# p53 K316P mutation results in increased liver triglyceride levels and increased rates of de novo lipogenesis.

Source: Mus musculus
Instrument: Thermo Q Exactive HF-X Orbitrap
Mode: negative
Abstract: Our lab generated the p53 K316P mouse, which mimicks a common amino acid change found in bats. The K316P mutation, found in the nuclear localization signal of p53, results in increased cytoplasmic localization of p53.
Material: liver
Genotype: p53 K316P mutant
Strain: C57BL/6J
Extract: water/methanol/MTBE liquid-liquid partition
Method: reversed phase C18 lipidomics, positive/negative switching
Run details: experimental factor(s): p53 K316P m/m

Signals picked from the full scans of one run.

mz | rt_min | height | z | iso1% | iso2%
457.010 | 17.22 | 9.6e4 | - | - | -
1798.220 | 17.24 | 5.3e5 | - | - | -
216.989 | 17.24 | 1.3e5 | - | - | -
360.991 | 17.24 | 1.3e5 | - | - | -
417.017 | 17.24 | 1.2e5 | - | - | -
370.994 | 17.24 | 1.2e5 | - | - | -
467.014 | 17.24 | 1.2e5 | - | - | -
458.989 | 17.24 | 1.2e5 | - | - | -
413.004 | 17.24 | 1.1e5 | - | - | -
247.000 | 17.24 | 1.0e5 | - | - | -
489.017 | 17.24 | 1.0e5 | - | - | -
801.845 | 17.26 | 2.4e5 | - | - | -
1824.241 | 17.26 | 1.6e5 | 1 | 117 | -
864.538 | 17.26 | 1.4e5 | - | - | -
1452.999 | 17.26 | 1.4e5 | - | - | -
398.989 | 17.26 | 9.1e4 | - | - | -
677.983 | 17.29 | 5.3e5 | - | - | -
302.207 | 17.29 | 2.4e5 | - | - | -
977.147 | 17.29 | 1.7e5 | - | - | -
487.020 | 17.29 | 1.2e5 | - | - | -
321.211 | 17.31 | 3.9e5 | - | - | -
529.306 | 17.31 | 1.5e5 | - | - | -
332.998 | 17.31 | 1.5e5 | - | - | -
902.614 | 17.31 | 1.3e5 | - | - | -
204.989 | 17.31 | 1.2e5 | - | - | -
420.991 | 17.31 | 1.2e5 | - | - | -
392.997 | 17.31 | 1.1e5 | - | - | -
863.543 | 17.34 | 3.9e5 | - | - | -
843.893 | 17.34 | 2.0e5 | - | - | -
854.593 | 17.34 | 1.3e5 | - | - | -
292.984 | 17.34 | 1.2e5 | - | - | -
308.998 | 17.34 | 9.4e4 | - | - | -
368.998 | 17.36 | 1.2e5 | - | - | -
354.204 | 17.36 | 1.2e5 | - | - | -
683.043 | 17.36 | 1.1e5 | - | - | -
430.994 | 17.36 | 9.6e4 | - | - | -
1135.756 | 17.38 | 2.5e5 | - | - | -
1395.254 | 17.38 | 2.3e5 | - | - | -
358.995 | 17.38 | 1.7e5 | - | - | -
845.073 | 17.38 | 1.4e5 | - | - | -
708.652 | 17.38 | 1.2e5 | - | - | -
218.721 | 17.38 | 1.0e5 | - | - | -
496.099 | 17.38 | 1.0e5 | - | - | -
509.023 | 17.38 | 9.3e4 | - | - | -
380.997 | 17.38 | 8.1e4 | - | - | -
963.634 | 17.43 | 4.7e5 | 2 | 72 | -
1819.198 | 17.43 | 1.3e5 | - | - | -
899.955 | 17.43 | 1.3e5 | - | - | -
437.003 | 17.43 | 1.1e5 | - | - | -
372.991 | 17.43 | 1.1e5 | - | - | -
442.995 | 17.43 | 1.0e5 | - | - | -
365.004 | 17.43 | 1.0e5 | - | - | -
350.989 | 17.45 | 1.1e5 | - | - | -
835.535 | 17.45 | 1.0e5 | - | - | -
250.994 | 17.45 | 9.3e4 | - | - | -
374.989 | 17.45 | 8.8e4 | - | - | -
318.982 | 17.47 | 1.2e5 | - | - | -
300.991 | 17.47 | 1.1e5 | - | - | -
418.995 | 17.47 | 1.0e5 | - | - | -
379.000 | 17.47 | 9.2e4 | - | - | -
322.994 | 17.47 | 9.0e4 | - | - | -
327.006 | 17.47 | 8.1e4 | - | - | -
341.004 | 17.50 | 1.1e5 | - | - | -
529.306 | 17.50 | 8.8e4 | - | - | -
1075.073 | 17.52 | 1.7e5 | - | - | -
549.017 | 17.52 | 1.3e5 | - | - | -
1566.966 | 17.52 | 1.2e5 | - | - | -
1466.969 | 17.52 | 9.0e4 | - | - | -
588.899 | 17.57 | 1.9e5 | - | - | -
520.911 | 17.57 | 1.6e5 | - | - | -
332.998 | 17.57 | 1.1e5 | - | - | -
316.948 | 17.59 | 1.6e5 | - | - | -
656.886 | 17.59 | 1.4e5 | - | - | -
384.936 | 17.61 | 1.5e5 | - | - | -
825.469 | 17.61 | 7.5e4 | - | - | -
864.535 | 17.63 | 1.6e5 | - | - | -
452.923 | 17.63 | 1.5e5 | - | - | -
770.077 | 17.63 | 1.2e5 | - | - | -
218.727 | 17.66 | 3.0e5 | - | - | -
724.874 | 17.66 | 1.2e5 | - | - | -
714.846 | 17.66 | 9.9e4 | - | - | -
415.002 | 17.66 | 8.0e4 | - | - | -
431.012 | 17.66 | 7.4e4 | - | - | -
1024.638 | 17.68 | 1.3e5 | 2 | 116 | -
413.005 | 17.68 | 8.9e4 | - | - | -
258.025 | 17.72 | 8.6e4 | - | - | -
283.001 | 17.72 | 7.3e4 | - | - | -
1799.117 | 17.76 | 7.3e5 | 1 | 92 | 46
863.546 | 17.76 | 3.3e5 | - | - | -
843.065 | 17.76 | 1.4e5 | - | - | -
249.978 | 17.76 | 1.4e5 | - | - | -
373.011 | 17.79 | 7.7e4 | - | - | -
280.985 | 17.79 | 7.2e4 | - | - | -
250.995 | 17.81 | 1.1e5 | - | - | -
298.993 | 17.81 | 1.0e5 | - | - | -
218.732 | 17.83 | 2.1e5 | - | - | -
250.936 | 17.83 | 9.9e4 | - | - | -
213.015 | 17.83 | 9.1e4 | - | - | -
1185.834 | 17.85 | 1.8e5 | - | - | -
218.725 | 17.88 | 2.5e5 | - | - | -
